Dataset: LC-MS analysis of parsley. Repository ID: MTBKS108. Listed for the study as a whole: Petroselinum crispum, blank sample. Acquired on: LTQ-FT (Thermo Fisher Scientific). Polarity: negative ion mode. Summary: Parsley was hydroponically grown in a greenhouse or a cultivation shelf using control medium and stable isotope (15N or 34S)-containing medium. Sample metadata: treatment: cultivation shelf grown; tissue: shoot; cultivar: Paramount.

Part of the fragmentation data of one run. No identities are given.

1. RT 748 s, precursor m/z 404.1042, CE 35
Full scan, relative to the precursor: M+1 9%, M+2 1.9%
179.0530:13 181.1529:38 249.9809:11 263.1818:7 267.3356:11 305.9005:9 322.7740:12 340.8858:100

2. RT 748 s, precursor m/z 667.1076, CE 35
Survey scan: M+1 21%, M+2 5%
273.1779:73 502.5526:89 531.5732:100 566.3741:55

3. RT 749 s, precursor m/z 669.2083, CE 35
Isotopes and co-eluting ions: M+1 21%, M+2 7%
503.7078:100

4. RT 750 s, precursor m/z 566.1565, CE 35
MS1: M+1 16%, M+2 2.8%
404.0562:8 503.4108:16 504.3064:100

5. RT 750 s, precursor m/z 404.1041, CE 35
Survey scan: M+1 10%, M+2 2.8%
179.1317:20 180.9385:86 223.1659:27 224.2701:56 262.8015:100 340.9881:61 360.3058:21 386.0918:49

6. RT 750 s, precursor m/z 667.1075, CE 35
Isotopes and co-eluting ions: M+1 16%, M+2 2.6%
566.1269:75 620.3873:100

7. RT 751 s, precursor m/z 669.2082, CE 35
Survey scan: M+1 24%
322.0624:11 325.1760:100 326.2433:15 428.3118:73 485.3467:65 486.3653:64 503.2377:22 504.5158:12 545.2256:58 548.9384:68 566.2210:43 606.2703:47 650.2056:21

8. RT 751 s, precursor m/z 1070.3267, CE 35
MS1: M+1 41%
967.7168:100 1049.8174:74

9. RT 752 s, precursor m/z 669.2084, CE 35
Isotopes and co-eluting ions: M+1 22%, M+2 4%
444.1579:16 498.1465:31 503.2826:72 565.8994:28 605.6370:48 651.2194:100

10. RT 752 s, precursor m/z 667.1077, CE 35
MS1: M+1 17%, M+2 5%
547.2257:100 566.2752:60 604.5495:98

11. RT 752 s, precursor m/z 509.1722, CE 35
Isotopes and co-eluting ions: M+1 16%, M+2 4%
165.0330:100

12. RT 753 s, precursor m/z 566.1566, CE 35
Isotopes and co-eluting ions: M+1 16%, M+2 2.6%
405.2604:3 406.0802:4 503.1815:13 504.3085:45 505.3517:100

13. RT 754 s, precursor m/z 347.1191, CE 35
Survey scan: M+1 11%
165.0072:6 285.2380:5 304.2274:6 329.0752:100

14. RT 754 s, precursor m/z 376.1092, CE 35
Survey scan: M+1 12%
165.0710:100 166.0930:36 209.0851:14 252.1977:20 301.0885:26 313.3707:81 358.0052:75

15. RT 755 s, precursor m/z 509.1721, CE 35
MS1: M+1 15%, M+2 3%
164.9510:100

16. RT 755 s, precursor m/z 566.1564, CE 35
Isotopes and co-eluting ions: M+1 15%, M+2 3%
404.3410:3 503.5570:25 504.3172:100 505.3027:87

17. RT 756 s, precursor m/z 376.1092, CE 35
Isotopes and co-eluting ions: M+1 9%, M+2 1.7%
165.1423:100 165.9799:3 179.1734:3 312.3382:9 313.1208:18

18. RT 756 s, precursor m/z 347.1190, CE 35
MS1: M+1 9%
180.0830:6 182.0533:5 220.0134:9 257.7811:8 267.0264:4 284.1895:9 302.2115:42 303.1846:9 329.1094:100

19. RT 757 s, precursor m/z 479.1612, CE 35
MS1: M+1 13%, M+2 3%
135.0098:10 164.9708:100 343.2846:8

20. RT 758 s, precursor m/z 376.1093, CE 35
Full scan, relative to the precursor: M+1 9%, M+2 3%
165.0811:100 313.0160:31 329.2805:13 340.0244:14

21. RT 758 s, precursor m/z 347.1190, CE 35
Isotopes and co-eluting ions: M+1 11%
130.9639:21 173.0294:3 194.9690:7 200.2290:3 219.8870:7 227.0998:5 233.2509:5 251.1953:8 275.2081:4 293.2776:9 300.8943:5 329.2180:100

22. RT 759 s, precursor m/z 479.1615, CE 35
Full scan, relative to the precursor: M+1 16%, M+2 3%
134.9473:4 164.9200:100 343.1011:6

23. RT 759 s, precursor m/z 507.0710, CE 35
164.0933:7 165.0355:100 444.3904:7

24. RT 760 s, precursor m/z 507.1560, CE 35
162.9572:23 165.0278:100 277.8268:3

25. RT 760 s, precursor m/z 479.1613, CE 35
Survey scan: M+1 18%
135.0056:8 165.0139:100 343.1710:3

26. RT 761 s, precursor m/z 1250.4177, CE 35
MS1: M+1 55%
454.8667:10 545.2244:54 677.2576:100 718.9358:5 737.0246:4 963.0813:4

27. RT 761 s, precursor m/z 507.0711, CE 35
162.8652:11 165.0349:100 371.2277:4 405.2247:4 406.3122:11 488.9067:4

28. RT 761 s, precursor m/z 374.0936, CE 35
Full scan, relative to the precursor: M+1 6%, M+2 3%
129.1019:76 222.9883:39 286.2483:85 310.8301:100 314.0877:74 346.1907:95

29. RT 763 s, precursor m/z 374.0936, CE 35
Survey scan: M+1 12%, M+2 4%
209.0645:30 221.2437:17 283.9676:4 286.0278:16 293.0762:5 310.9720:100 330.3903:15 338.0424:16 355.1526:18 356.2518:21 357.2863:11

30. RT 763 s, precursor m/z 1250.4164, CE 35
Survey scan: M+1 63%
455.0173:11 545.3272:55 634.7330:4 677.2463:100 736.9865:5

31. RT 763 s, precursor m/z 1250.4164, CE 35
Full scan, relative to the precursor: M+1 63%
454.9628:15 545.2388:48 546.2030:5 634.8392:4 677.2311:100 678.3666:7 718.9984:10 736.9246:10 963.1921:3

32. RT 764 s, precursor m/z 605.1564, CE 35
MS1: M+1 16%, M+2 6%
379.1029:4 397.2386:6 429.1897:100 439.2743:9 457.2996:16 471.2088:6 511.2827:9 529.2777:20 543.3879:11 587.2673:49

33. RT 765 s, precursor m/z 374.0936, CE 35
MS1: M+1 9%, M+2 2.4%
148.8685:37 164.8474:18 238.0795:12 250.1253:69 270.9166:20 273.1129:19 275.7570:100 311.0032:82 338.2766:32 356.2733:27

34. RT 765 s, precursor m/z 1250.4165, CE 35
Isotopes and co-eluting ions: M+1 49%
455.0988:9 545.3049:54 634.9420:4 677.2888:100 718.9802:4 736.8676:5 963.0840:3

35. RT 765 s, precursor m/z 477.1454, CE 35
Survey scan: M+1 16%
134.9655:24 162.9113:7 165.0576:100

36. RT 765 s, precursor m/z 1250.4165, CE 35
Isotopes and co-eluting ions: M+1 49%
454.8857:11 545.3065:44 634.9258:4 677.2772:100 678.3370:5 719.0113:6 737.1416:6

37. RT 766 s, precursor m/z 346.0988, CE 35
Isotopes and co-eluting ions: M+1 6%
202.0335:3 212.0995:4 214.0742:3 245.0951:52 273.9005:14 283.0667:5 301.9784:100 311.2495:13 315.2928:11

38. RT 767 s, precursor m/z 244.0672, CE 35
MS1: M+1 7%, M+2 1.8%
99.9090:11 155.0413:24 197.8230:62 201.0594:100 225.1930:69 226.1901:45

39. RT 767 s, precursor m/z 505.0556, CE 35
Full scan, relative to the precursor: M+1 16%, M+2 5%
162.9034:100 178.9935:28 179.9996:11 181.1122:14 191.1519:13 223.0414:13 239.0022:8 258.9311:13 263.7851:20 289.0758:16 324.2700:18 340.9322:25 414.9310:8 421.2382:12

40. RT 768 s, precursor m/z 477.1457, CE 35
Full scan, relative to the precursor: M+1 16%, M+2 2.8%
134.9428:100 163.0187:8 164.9791:46

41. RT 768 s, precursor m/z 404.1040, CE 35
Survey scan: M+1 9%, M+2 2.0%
285.0189:40 316.1243:33 342.1992:22 384.9385:100

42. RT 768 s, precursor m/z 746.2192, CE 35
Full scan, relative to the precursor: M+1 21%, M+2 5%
240.2414:61 404.3177:25 531.4064:100 585.9664:38 640.2834:14 643.3865:26 644.1315:35 645.2501:35 701.7308:17

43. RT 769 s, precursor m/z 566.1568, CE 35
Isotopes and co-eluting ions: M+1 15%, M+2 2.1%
323.2046:7 404.2091:10 503.2632:100

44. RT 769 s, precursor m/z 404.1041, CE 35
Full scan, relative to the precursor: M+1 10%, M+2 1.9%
242.2117:100

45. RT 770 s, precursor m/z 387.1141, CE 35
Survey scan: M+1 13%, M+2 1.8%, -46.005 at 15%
341.1466:100

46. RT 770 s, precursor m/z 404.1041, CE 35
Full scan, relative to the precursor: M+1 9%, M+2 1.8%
242.0469:52 341.2610:100 386.4321:19

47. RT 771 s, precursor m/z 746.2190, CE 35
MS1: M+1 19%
242.3831:83 405.1230:68 407.2230:43 487.6443:100 683.1857:58

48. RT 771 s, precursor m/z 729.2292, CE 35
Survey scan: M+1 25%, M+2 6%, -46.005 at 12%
221.1374:7 355.2847:15 385.3441:32 425.2925:19 502.8694:9 545.3582:72 587.2216:30 588.5523:16 666.3777:100

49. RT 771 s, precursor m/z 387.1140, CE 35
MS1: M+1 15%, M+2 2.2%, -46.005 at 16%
341.1515:100

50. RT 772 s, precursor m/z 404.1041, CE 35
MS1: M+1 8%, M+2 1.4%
241.8356:100 340.5040:21 341.4525:26

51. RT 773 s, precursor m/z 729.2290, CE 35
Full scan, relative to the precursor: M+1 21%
587.0172:100 666.4716:30

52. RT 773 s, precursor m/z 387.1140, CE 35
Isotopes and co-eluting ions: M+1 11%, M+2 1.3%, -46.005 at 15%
341.1542:100

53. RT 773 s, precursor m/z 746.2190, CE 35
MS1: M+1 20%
405.2856:100

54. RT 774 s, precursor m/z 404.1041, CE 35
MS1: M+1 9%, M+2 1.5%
242.1310:100 341.2286:71

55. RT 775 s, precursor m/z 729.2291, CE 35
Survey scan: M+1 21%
388.2253:30 667.1200:100 684.2423:53

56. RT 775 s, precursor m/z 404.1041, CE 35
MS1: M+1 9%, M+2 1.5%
242.2346:48 243.0235:100 341.3609:12

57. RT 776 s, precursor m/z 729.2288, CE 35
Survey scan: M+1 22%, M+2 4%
388.5873:52 639.9816:100

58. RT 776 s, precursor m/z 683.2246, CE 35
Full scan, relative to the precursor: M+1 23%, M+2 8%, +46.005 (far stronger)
341.2346:100

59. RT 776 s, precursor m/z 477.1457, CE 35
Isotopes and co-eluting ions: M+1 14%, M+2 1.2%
134.9360:100

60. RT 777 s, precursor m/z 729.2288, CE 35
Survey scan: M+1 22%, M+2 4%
692.1367:40 712.0038:100
